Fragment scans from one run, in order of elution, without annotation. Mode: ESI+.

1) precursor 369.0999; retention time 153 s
top [>50%]:
160.0116 / 128.0163
high [20-50%]:
174.0285 / 193.0704 / 113.9982 / 279.0985
mid [5-20%]:
107.0088 / 99.9981 / 86.9816 / 229.0415 / 146.0296 / 136.0413 / 136.9999 / 161.0145

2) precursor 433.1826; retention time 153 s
top [>50%]:
122.0337 / 265.0924 / 433.1830
high [20-50%]:
123.0410 / 237.0956
mid [5-20%]:
220.0664 / 266.0959 / 294.0992 / 124.0477 / 110.0312 / 126.0010 / 415.1719
low [<5%]:
205.1192 / 154.0108

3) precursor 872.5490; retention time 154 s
top [>50%]:
295.1112
high [20-50%]:
160.0119 / 133.0504 / 472.1689
mid [5-20%]:
325.1091 / 369.0981 / 296.1172 / 177.0832 / 89.0152 / 122.0428 / 313.1250 / 433.1805 / 872.5445 / 351.0900

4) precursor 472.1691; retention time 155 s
top [>50%]:
295.1126
high [20-50%]:
160.0112
mid [5-20%]:
296.1158 / 122.0432 / 164.0395 / 229.0409 / 113.9977 / 104.0293 / 257.0392 / 183.0119 / 191.0551 / 107.0090
low [<5%]:
211.0290 / 351.0880

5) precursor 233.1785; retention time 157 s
top [>50%]:
151.0902 / 233.1791
high [20-50%]:
68.9957
mid [5-20%]:
152.0928
low [<5%]:
83.0402

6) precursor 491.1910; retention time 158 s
top [>50%]:
265.0928 / 122.0338
high [20-50%]:
123.0410 / 491.1914 / 237.0945 / 220.0667
mid [5-20%]:
266.0963 / 124.0483 / 267.0918 / 110.0323 / 125.9999
low [<5%]:
154.0100 / 238.0985 / 174.0729

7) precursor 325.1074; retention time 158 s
top [>50%]:
128.0164
high [20-50%]:
174.0293 / 193.0702 / 91.0106 / 233.1426 / 107.0086
mid [5-20%]:
279.0982 / 86.0516 / 86.9812 / 99.9975 / 129.0180 / 325.1071 / 136.0402 / 85.9615

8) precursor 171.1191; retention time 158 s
top [>50%]:
71.9959
high [20-50%]:
155.0285 / 171.1198
mid [5-20%]:
89.0272 / 83.0391 / 123.0441 / 128.0182 / 141.0368 / 79.0080 / 143.0521 / 146.0264 / 91.0101 / 129.0352 / 159.0491

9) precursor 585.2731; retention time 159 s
top [>50%]:
585.2734
high [20-50%]:
122.0337
mid [5-20%]:
583.2579 / 419.1807
low [<5%]:
123.0394 / 445.1839 / 204.0885 / 139.0634 / 257.1081 / 167.0624 / 317.1606 / 567.2601 / 160.0110 / 446.1889

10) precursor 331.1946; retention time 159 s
top [>50%]:
331.1956
mid [5-20%]:
255.0914 / 273.0940 / 329.1777 / 149.0263 / 241.0772 / 159.0848 / 269.1362 / 145.0674 / 157.0703
low [<5%]:
107.0444 / 203.0816 / 123.0433 / 135.0449

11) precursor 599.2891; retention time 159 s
top [>50%]:
599.2900 / 122.0337
mid [5-20%]:
563.2685 / 257.1083 / 581.2777 / 123.0388 / 139.0633 / 457.1829
low [<5%]:
415.1880 / 597.2748 / 204.0880 / 564.2676 / 433.1987 / 219.1101

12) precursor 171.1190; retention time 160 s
top [>50%]:
71.9965
high [20-50%]:
83.0404 / 89.0276 / 171.1192
mid [5-20%]:
128.0252 / 129.0345 / 155.0304 / 115.0147 / 143.0515 / 93.0282 / 109.0260 / 81.0250 / 91.0099
low [<5%]:
131.0494

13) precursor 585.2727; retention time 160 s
top [>50%]:
585.2736
high [20-50%]:
122.0336
mid [5-20%]:
419.1812
low [<5%]:
139.0630 / 583.2560 / 204.0871 / 123.0395 / 445.1832 / 167.0622 / 257.1088 / 363.1151 / 446.1873 / 420.1830 / 317.1617

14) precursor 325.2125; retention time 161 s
top [>50%]:
233.1424 / 91.0108
high [20-50%]:
86.0515
mid [5-20%]:
234.1457 / 84.0356 / 325.2138 / 92.0141 / 128.0159
low [<5%]:
148.0800

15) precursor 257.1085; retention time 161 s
top [>50%]:
242.0825 / 200.0684 / 229.1115 / 137.0612 / 123.0422 / 213.0777 / 241.0746 / 201.1119 / 186.0888 / 197.0560 / 214.0858 / 199.0597 / 213.0417 / 227.0587

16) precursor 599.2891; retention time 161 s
top [>50%]:
599.2895
high [20-50%]:
122.0337
mid [5-20%]:
257.1088 / 204.0878 / 597.2765 / 123.0393
low [<5%]:
139.0633 / 433.1960 / 278.1725 / 445.1819 / 167.0617 / 280.0954 / 581.2786 / 215.1057

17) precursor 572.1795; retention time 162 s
top [>50%]:
257.1094 / 160.0114 / 174.0289 / 333.0766 / 265.0787 / 106.0243
high [20-50%]:
278.1724 / 122.0340 / 128.0163 / 310.1031 / 259.0511 / 201.0396 / 350.1047
mid [5-20%]:
173.0425

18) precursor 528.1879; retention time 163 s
top [>50%]:
257.1083
high [20-50%]:
278.1721 / 174.0285
mid [5-20%]:
229.1100 / 106.0249 / 265.0789 / 258.1089 / 128.0162 / 154.0903 / 310.1028 / 171.1196 / 172.1030 / 132.0093 / 279.1751

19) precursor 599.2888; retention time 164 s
top [>50%]:
599.2896
high [20-50%]:
122.0337
mid [5-20%]:
278.1724 / 433.1970
low [<5%]:
204.0877 / 597.2725 / 139.0636 / 215.1040 / 123.0389 / 445.1831 / 167.0616 / 446.1892 / 581.2762 / 280.0949

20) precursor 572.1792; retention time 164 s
top [>50%]:
278.1714 / 160.0117 / 174.0300 / 265.0782
high [20-50%]:
333.0773 / 259.0517 / 106.0243 / 310.1055 / 128.0163 / 201.0394 / 122.0334
mid [5-20%]:
173.0419 / 279.1770 / 233.1105

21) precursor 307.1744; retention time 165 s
top [>50%]:
109.0609 / 151.0428 / 161.0652 / 123.0431 / 143.0518 / 145.0684 / 111.0409
high [20-50%]:
119.0471 / 121.0633 / 171.0863 / 159.0494 / 133.0660 / 189.0988 / 157.0682

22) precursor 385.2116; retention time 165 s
top [>50%]:
351.2036 / 161.0643 / 160.0111
high [20-50%]:
187.0837 / 173.0670 / 147.0471 / 133.0292 / 267.1391 / 135.0453 / 175.0831 / 159.0486 / 185.0685 / 201.1013 / 219.1137

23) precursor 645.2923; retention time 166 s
top [>50%]:
373.1287
high [20-50%]:
278.1721 / 374.1316
mid [5-20%]:
313.1028 / 341.1011 / 279.1760

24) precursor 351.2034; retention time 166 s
top [>50%]:
109.0609 / 135.0450 / 107.0447 / 161.0658 / 133.0652 / 151.0431 / 187.0845 / 137.0609
high [20-50%]:
119.0479 / 159.0857 / 351.2057 / 171.0880 / 145.0674 / 163.0799

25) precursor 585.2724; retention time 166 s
top [>50%]:
585.2729 / 122.0335 / 278.1727
high [20-50%]:
583.2583
mid [5-20%]:
446.1910 / 280.0942 / 445.1827 / 279.1761 / 167.0628 / 123.0395 / 139.0628 / 447.1950 / 249.1127 / 333.0752

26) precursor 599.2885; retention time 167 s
top [>50%]:
599.2892 / 122.0338
high [20-50%]:
278.1725 / 329.0985 / 597.2748 / 257.1087
mid [5-20%]:
167.0617 / 279.1741 / 123.0396 / 269.0721 / 444.1723 / 283.0892 / 160.0108 / 446.1906

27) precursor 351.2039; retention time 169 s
top [>50%]:
233.1678 / 109.0610
high [20-50%]:
135.0451 / 304.0913 / 143.0262 / 234.1707 / 217.1348 / 107.0446 / 217.0371 / 189.0379
mid [5-20%]:
161.0649 / 133.0660 / 151.0428 / 105.0285

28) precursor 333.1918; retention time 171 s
top [>50%]:
151.0426
high [20-50%]:
135.0449 / 189.0995
mid [5-20%]:
123.0430 / 107.0450 / 147.0472 / 175.0823 / 152.0465 / 109.0618 / 119.0472 / 190.1062 / 105.0293 / 207.1134 / 131.0493

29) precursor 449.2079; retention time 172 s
top [>50%]:
447.2863
mid [5-20%]:
449.2081 / 419.1959 / 161.0646

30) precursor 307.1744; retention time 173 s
top [>50%]:
151.0426 / 161.0653 / 177.0620 / 187.0838
high [20-50%]:
189.0630 / 135.0449 / 207.1132 / 212.0946 / 189.1000 / 245.1318 / 201.1008 / 123.0429 / 149.0634 / 159.0482

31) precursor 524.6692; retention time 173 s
top [>50%]:
160.0112 / 493.2718
high [20-50%]:
333.0768 / 106.0247
mid [5-20%]:
113.9979 / 494.2756 / 259.0517 / 201.0400 / 334.0790 / 161.0146 / 421.2133 / 208.0824 / 191.0531 / 173.0415

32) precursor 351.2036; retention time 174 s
top [>50%]:
161.0646 / 109.0606 / 161.0284 / 133.0284 / 245.1327 / 189.0635 / 227.1202 / 105.0290 / 349.1853 / 143.0251 / 187.0833
high [20-50%]:
203.0809 / 119.0472 / 135.0456

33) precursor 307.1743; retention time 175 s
top [>50%]:
151.0425 / 161.0646
high [20-50%]:
177.0615 / 207.1125 / 187.0838 / 189.0634 / 212.0944 / 135.0448 / 189.0997 / 201.1014 / 227.1204 / 149.0628 / 133.0283 / 175.0825

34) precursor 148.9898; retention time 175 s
top [>50%]:
120.9930 / 148.9900
high [20-50%]:
64.9884 / 111.0061 / 105.0037 / 108.9713
mid [5-20%]:
91.0110 / 105.0288 / 92.9894 / 79.0090 / 92.0061 / 95.0058 / 109.0640 / 103.0111

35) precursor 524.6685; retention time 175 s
top [>50%]:
160.0112
high [20-50%]:
333.0768 / 106.0245
mid [5-20%]:
113.9977 / 259.0511 / 201.0394 / 161.0148 / 334.0792 / 208.0837 / 191.0546 / 217.0397 / 163.0551
low [<5%]:
173.0414 / 162.0077

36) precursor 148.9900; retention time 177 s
top [>50%]:
148.9902 / 120.9939
high [20-50%]:
64.9889 / 111.0044
mid [5-20%]:
92.9902 / 121.9962 / 103.0115
low [<5%]:
91.0097

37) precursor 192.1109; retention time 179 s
top [>50%]:
119.0118
high [20-50%]:
91.0105
mid [5-20%]:
109.0247 / 192.1116 / 120.0154
low [<5%]:
92.0141

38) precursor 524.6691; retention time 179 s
top [>50%]:
160.0114
high [20-50%]:
333.0769 / 106.0247
mid [5-20%]:
113.9980 / 259.0518 / 201.0396 / 334.0820 / 522.3014 / 161.0150 / 191.0542 / 208.0830 / 173.0418 / 217.0392 / 163.0569

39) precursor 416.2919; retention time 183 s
top [>50%]:
175.0823 / 325.1870 / 133.0294 / 311.1701 / 161.0653
high [20-50%]:
121.0268 / 219.1144 / 89.0156 / 135.0453 / 133.0502 / 147.0471 / 281.1571 / 149.0630
mid [5-20%]:
267.1401

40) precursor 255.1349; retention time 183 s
top [>50%]:
210.1024
high [20-50%]:
106.0244 / 121.0510 / 123.0426 / 109.0610 / 159.0851 / 119.0473 / 137.0610 / 160.0436
mid [5-20%]:
149.1005 / 105.0289 / 211.1071 / 121.0268 / 87.9767

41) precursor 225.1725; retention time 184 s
top [>50%]:
91.0105 / 143.0840 / 225.1723
high [20-50%]:
148.9892 / 107.0088 / 135.0441
mid [5-20%]:
83.0397 / 104.9955 / 136.0486 / 123.0421 / 95.0058 / 165.0380 / 100.0700 / 166.9546

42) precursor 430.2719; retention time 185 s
top [>50%]:
102.9977 / 325.1502
high [20-50%]:
339.1676 / 133.0290 / 175.0828 / 161.0655 / 135.0446 / 293.1584 / 187.0846 / 149.0632 / 147.0459 / 87.0002
mid [5-20%]:
173.0672 / 279.1427

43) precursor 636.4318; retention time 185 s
top [>50%]:
133.0504 / 175.0818 / 177.0838 / 219.1132
high [20-50%]:
89.0157 / 229.1361 / 545.3315 / 161.0644 / 133.0294 / 187.0833 / 263.1447 / 201.1026 / 205.0969 / 273.1656

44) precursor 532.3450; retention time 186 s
top [>50%]:
147.0473 / 191.0795 / 233.1314 / 277.1610
high [20-50%]:
133.0516 / 89.0157 / 177.0626
mid [5-20%]:
187.0855 / 149.0632 / 229.1349 / 159.0489 / 173.0668 / 515.3162 / 234.1356

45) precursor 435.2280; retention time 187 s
top [>50%]:
433.2127 / 435.2268
high [20-50%]:
403.0937
mid [5-20%]:
145.0678 / 433.1436 / 109.0616 / 404.0930 / 207.1143 / 151.0442 / 171.0867 / 147.0834 / 156.0084
low [<5%]:
123.0430 / 121.0639

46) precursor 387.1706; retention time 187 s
top [>50%]:
98.9422
high [20-50%]:
325.2603
mid [5-20%]:
174.9627 / 105.0297 / 385.2451 / 116.9561 / 326.2641 / 121.0270 / 327.2738
low [<5%]:
145.0686 / 265.1402 / 161.0647 / 133.0652 / 123.0420

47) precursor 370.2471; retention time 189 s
top [>50%]:
191.0793 / 268.2447 / 267.1400
high [20-50%]:
135.0452 / 235.1109 / 173.0668 / 149.0629 / 161.0645 / 133.0509 / 343.0692 / 209.0920 / 147.0466
mid [5-20%]:
253.1237 / 121.0268

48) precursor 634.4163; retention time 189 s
top [>50%]:
563.3747 / 291.1794 / 133.0500 / 205.0966
high [20-50%]:
191.0793 / 235.1114 / 161.0646 / 177.0836 / 247.1487 / 89.0156 / 617.3918 / 564.3802 / 335.2080 / 173.0667

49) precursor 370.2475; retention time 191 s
top [>50%]:
268.2448 / 191.0797
high [20-50%]:
267.1388 / 135.0450
mid [5-20%]:
173.0659 / 269.2477 / 235.1105 / 149.0629 / 161.0643 / 89.0158 / 209.0929 / 147.0460 / 192.0841 / 121.0643

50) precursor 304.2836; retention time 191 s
top [>50%]:
91.0107 / 212.2128 / 304.2840
mid [5-20%]:
213.2165 / 92.0145 / 119.0464 / 135.0796
low [<5%]:
133.0670 / 123.0797 / 81.0238 / 131.0489

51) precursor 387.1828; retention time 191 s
top [>50%]:
174.9864
high [20-50%]:
331.1168
mid [5-20%]:
275.0497 / 192.9998 / 231.0556 / 332.1212 / 227.0241 / 175.9910 / 147.0825
low [<5%]:
83.0039

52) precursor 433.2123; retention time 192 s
top [>50%]:
433.2122
high [20-50%]:
119.0475
mid [5-20%]:
135.0446 / 107.0457 / 133.0300 / 185.0145
low [<5%]:
145.0660 / 156.0073 / 375.2086 / 169.0163 / 430.2757 / 125.9914 / 147.0826 / 431.2297

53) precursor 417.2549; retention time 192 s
top [>50%]:
119.0476
mid [5-20%]:
135.0449 / 107.0450 / 120.0514 / 415.2945 / 145.0671 / 91.0107
low [<5%]:
173.0671 / 109.0613 / 133.0297

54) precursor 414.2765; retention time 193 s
top [>50%]:
119.0473
mid [5-20%]:
135.0450 / 107.0450 / 120.0508
low [<5%]:
145.0681

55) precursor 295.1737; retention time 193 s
top [>50%]:
133.0654 / 193.0956 / 175.0826 / 147.0836 / 137.0246 / 165.0239 / 119.0475
high [20-50%]:
151.0802 / 179.0781 / 123.0065 / 100.9813 / 123.0430 / 221.0931 / 137.0615

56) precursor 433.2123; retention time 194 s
top [>50%]:
433.2125
mid [5-20%]:
119.0473
low [<5%]:
375.2040 / 156.0077 / 362.1246 / 105.0287 / 145.0663 / 107.0447 / 431.2265 / 135.0458 / 176.1122 / 109.0609 / 185.1014 / 123.0790

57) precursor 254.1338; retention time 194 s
top [>50%]:
122.0224
high [20-50%]:
149.0991 / 91.0105 / 104.9933 / 254.1349 / 67.0045 / 107.0450 / 109.0607 / 123.0426 / 133.0658
mid [5-20%]:
121.0647 / 105.0291 / 123.0789 / 95.0426

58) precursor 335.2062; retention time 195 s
top [>50%]:
335.2055 / 145.0305 / 130.1225
high [20-50%]:
119.0474 / 123.0426 / 128.9824 / 133.0657 / 179.0782 / 159.0844 / 131.0492 / 109.0610 / 274.1994 / 107.0456 / 319.2116

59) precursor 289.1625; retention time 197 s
top [>50%]:
243.1530
high [20-50%]:
271.1508
mid [5-20%]:
244.1568 / 213.1030 / 173.0667 / 145.0673 / 228.1285 / 185.1046 / 201.0653

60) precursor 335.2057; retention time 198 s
top [>50%]:
91.0105 / 240.2461 / 333.3211 / 241.2504
high [20-50%]:
319.2124 / 133.0653 / 92.0138 / 332.3167 / 335.2051 / 103.0341
mid [5-20%]:
137.0615 / 105.0284 / 121.0626 / 95.0416

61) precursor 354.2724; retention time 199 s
top [>50%]:
103.0342
mid [5-20%]:
86.9995 / 163.1022 / 101.0543 / 89.0155 / 104.0378 / 119.0317
low [<5%]:
107.0299

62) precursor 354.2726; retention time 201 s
top [>50%]:
103.0341
high [20-50%]:
86.9993
mid [5-20%]:
163.1015 / 89.0157 / 119.0323 / 104.0373 / 101.0546
low [<5%]:
107.0299

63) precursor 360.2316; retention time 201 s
top [>50%]:
105.0290 / 245.0748
high [20-50%]:
360.2313 / 323.1289 / 193.0741 / 191.0582 / 217.0764 / 219.0559 / 218.0482 / 219.0927
mid [5-20%]:
232.0648 / 204.0661 / 115.0149 / 281.1150

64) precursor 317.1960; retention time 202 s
top [>50%]:
187.0840
mid [5-20%]:
199.0854 / 213.1031 / 188.0880 / 315.1805 / 171.0506 / 147.0472 / 227.1198 / 209.1075 / 145.0317 / 166.0921 / 157.0328 / 131.0491 / 269.1719

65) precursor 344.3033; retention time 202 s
top [>50%]:
283.2453
high [20-50%]:
284.2502
mid [5-20%]:
105.0293 / 121.0640 / 109.0609 / 246.0770 / 133.0656 / 135.0815 / 95.0429 / 123.0434 / 209.0940 / 145.0668 / 219.0552 / 342.2283

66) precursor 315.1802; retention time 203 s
top [>50%]:
187.0841
mid [5-20%]:
213.1027 / 199.0854 / 188.0875 / 171.0506 / 147.0475 / 227.1192 / 315.1800 / 145.0307 / 157.0330 / 209.1070 / 131.0498 / 269.1718
low [<5%]:
173.0663

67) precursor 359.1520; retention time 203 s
top [>50%]:
105.0291 / 245.0751
high [20-50%]:
357.2480 / 217.0767 / 323.1283 / 218.0480
mid [5-20%]:
219.0557 / 232.0661 / 281.1136 / 305.1179 / 219.0925 / 204.0677 / 191.0570 / 295.1316

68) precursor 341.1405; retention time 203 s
top [>50%]:
105.0293
high [20-50%]:
245.0752 / 283.2446 / 123.0429 / 218.0470 / 149.0995 / 91.0111 / 133.0655 / 123.0794 / 104.9928 / 109.0623 / 137.0993 / 191.0562 / 217.0779

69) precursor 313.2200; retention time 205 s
top [>50%]:
313.2201
high [20-50%]:
109.0604 / 121.0633 / 95.0429 / 107.0453 / 137.0609
mid [5-20%]:
149.0977 / 187.0836 / 297.1126 / 93.0263 / 133.0660 / 137.0980 / 135.0814 / 119.0479

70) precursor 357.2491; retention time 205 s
top [>50%]:
357.2488
mid [5-20%]:
268.2786 / 133.0643 / 109.0609 / 135.0802 / 137.0610 / 105.0292 / 119.0468 / 121.0648 / 245.0748 / 91.0115 / 297.2636 / 93.0282 / 355.1958

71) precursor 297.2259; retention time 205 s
top [>50%]:
137.0615 / 109.0614 / 95.0432
high [20-50%]:
121.0628 / 119.0479 / 149.1006 / 123.0794 / 133.0654 / 105.0297 / 107.0458 / 81.0240 / 125.0588 / 93.0265 / 147.0837

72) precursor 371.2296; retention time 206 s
top [>50%]:
371.2287
high [20-50%]:
324.3117
mid [5-20%]:
245.0738 / 217.0765 / 123.0430 / 369.2528 / 325.3188 / 104.9942 / 109.0605 / 121.0621 / 313.2161 / 203.0110
low [<5%]:
107.0470 / 105.0290

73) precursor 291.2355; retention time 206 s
top [>50%]:
148.9900
high [20-50%]:
189.0609
mid [5-20%]:
276.1366 / 105.0288 / 203.0641 / 109.0613 / 107.0452 / 133.0658 / 261.1115 / 175.0829 / 159.0839 / 147.0845 / 145.0663 / 95.0419

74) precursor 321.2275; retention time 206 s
top [>50%]:
151.0790
mid [5-20%]:
321.2278 / 152.0824 / 109.0248
low [<5%]:
165.0962

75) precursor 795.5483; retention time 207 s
top [>50%]:
795.5493
high [20-50%]:
133.0503 / 277.1981
mid [5-20%]:
233.1682 / 177.0829 / 89.0156 / 779.5213
low [<5%]:
321.2288 / 165.0603 / 147.0469 / 278.2032 / 175.0676 / 221.1136 / 131.0345

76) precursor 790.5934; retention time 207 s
top [>50%]:
117.0526 / 175.1027 / 787.4300
high [20-50%]:
277.1978 / 233.1548 / 788.4346 / 133.0488 / 102.9978
mid [5-20%]:
115.0366 / 155.0376 / 790.5952 / 89.0172 / 321.2265 / 165.0588

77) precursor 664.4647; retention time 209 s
top [>50%]:
277.1977 / 133.0504 / 233.1677
high [20-50%]:
89.0157 / 177.0829 / 121.0266 / 165.0603 / 278.2017 / 664.4661
mid [5-20%]:
647.4374 / 147.0466 / 234.1707 / 321.2279 / 102.9978

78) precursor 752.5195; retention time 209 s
top [>50%]:
375.2026 / 277.1972
high [20-50%]:
133.0504 / 165.0591 / 177.0829 / 752.5140 / 419.2331 / 233.1687 / 376.2064 / 89.0152
mid [5-20%]:
749.3000 / 121.0277 / 259.1845 / 321.2279

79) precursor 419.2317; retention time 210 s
top [>50%]:
419.2321
high [20-50%]:
321.1289
mid [5-20%]:
146.9481 / 221.0312
low [<5%]:
307.0986 / 203.0193 / 148.9908 / 322.1329 / 361.2242 / 141.0538 / 164.9610 / 143.0358 / 156.0059

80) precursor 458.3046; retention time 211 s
top [>50%]:
226.1374 / 102.9975 / 121.0260
high [20-50%]:
119.0464 / 135.0447 / 200.1170 / 165.0603 / 233.1682 / 157.0660 / 137.0985 / 179.0805 / 325.2957 / 147.0831 / 199.1217

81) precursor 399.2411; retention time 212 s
top [>50%]:
199.0470 / 98.9419
high [20-50%]:
397.2460 / 142.9762 / 101.0540 / 119.0468 / 124.9622
mid [5-20%]:
145.0676 / 121.0264 / 396.3542 / 109.0614 / 299.1449 / 83.0407 / 107.0438

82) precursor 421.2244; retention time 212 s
top [>50%]:
419.2317 / 421.2248 / 321.1292 / 146.9477
high [20-50%]:
187.0846 / 221.0306 / 148.9899
mid [5-20%]:
419.3449 / 141.0541 / 123.0423 / 418.3354 / 203.0167 / 322.1344 / 201.0629

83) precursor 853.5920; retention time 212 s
top [>50%]:
853.5923
low [<5%]:
851.5703 / 133.0505 / 453.3120 / 481.2804 / 175.1033 / 421.2253 / 497.2687 / 850.6136 / 155.0381 / 489.2000 / 399.2507 / 177.0811 / 419.2391

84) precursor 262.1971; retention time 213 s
top [>50%]:
122.0225 / 104.9928
high [20-50%]:
79.0080
mid [5-20%]:
95.0063 / 123.0266 / 262.1982
low [<5%]:
104.0091 / 105.9968

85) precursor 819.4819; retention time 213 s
top [>50%]:
133.0499
high [20-50%]:
177.0826 / 89.0155 / 635.3837
mid [5-20%]:
221.1144 / 636.3864 / 131.0329 / 309.1759 / 816.5162 / 265.1437 / 383.1952 / 720.5282
low [<5%]:
134.0534 / 175.0687

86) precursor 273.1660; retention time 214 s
top [>50%]:
255.1543
high [20-50%]:
240.1292 / 225.1040
mid [5-20%]:
212.1309 / 256.1576 / 157.0689 / 273.1659 / 227.1559 / 197.1057 / 185.0681 / 241.1328 / 226.1081

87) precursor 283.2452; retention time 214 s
top [>50%]:
107.0446 / 135.0812 / 121.0636 / 93.0264 / 81.0239 / 95.0432 / 83.0404 / 97.0583 / 149.0992 / 109.0614 / 163.1151 / 97.0226
high [20-50%]:
69.0206 / 125.0584

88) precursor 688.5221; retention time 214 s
top [>50%]:
133.0500 / 89.0157 / 177.0834
high [20-50%]:
503.3014
mid [5-20%]:
688.5214 / 383.1944 / 341.2182 / 195.1107 / 327.2383 / 221.1161 / 369.1726 / 178.0878 / 631.2448 / 685.4372

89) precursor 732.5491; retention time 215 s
top [>50%]:
133.0511 / 729.4668
high [20-50%]:
355.2332 / 89.0160 / 177.0831 / 341.2144 / 730.4549
mid [5-20%]:
184.0450 / 415.2030 / 399.2594 / 547.3234 / 300.9738 / 319.2006 / 732.5573

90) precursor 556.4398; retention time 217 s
top [>50%]:
553.3602 / 340.3072
high [20-50%]:
341.3121 / 283.2454 / 554.3619
mid [5-20%]:
554.4418 / 133.0516 / 123.0796 / 102.0499 / 284.2471 / 177.0850 / 89.0165 / 173.1231 / 109.0607

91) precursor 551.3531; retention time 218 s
top [>50%]:
551.3528
mid [5-20%]:
276.2136
low [<5%]:
277.2158 / 122.0235 / 340.3087 / 548.4914 / 549.2783 / 269.0805 / 283.2432 / 549.3420 / 268.0733 / 181.0958 / 184.0468 / 549.4894

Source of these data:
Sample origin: Pseudo-nitzschia multistriata
Mass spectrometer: impact HD
Extract: methanol; C18 solid phase extraction
Material: culture supernatant (exometabolome)
Dataset: Pseudo-nitzschia multistriata
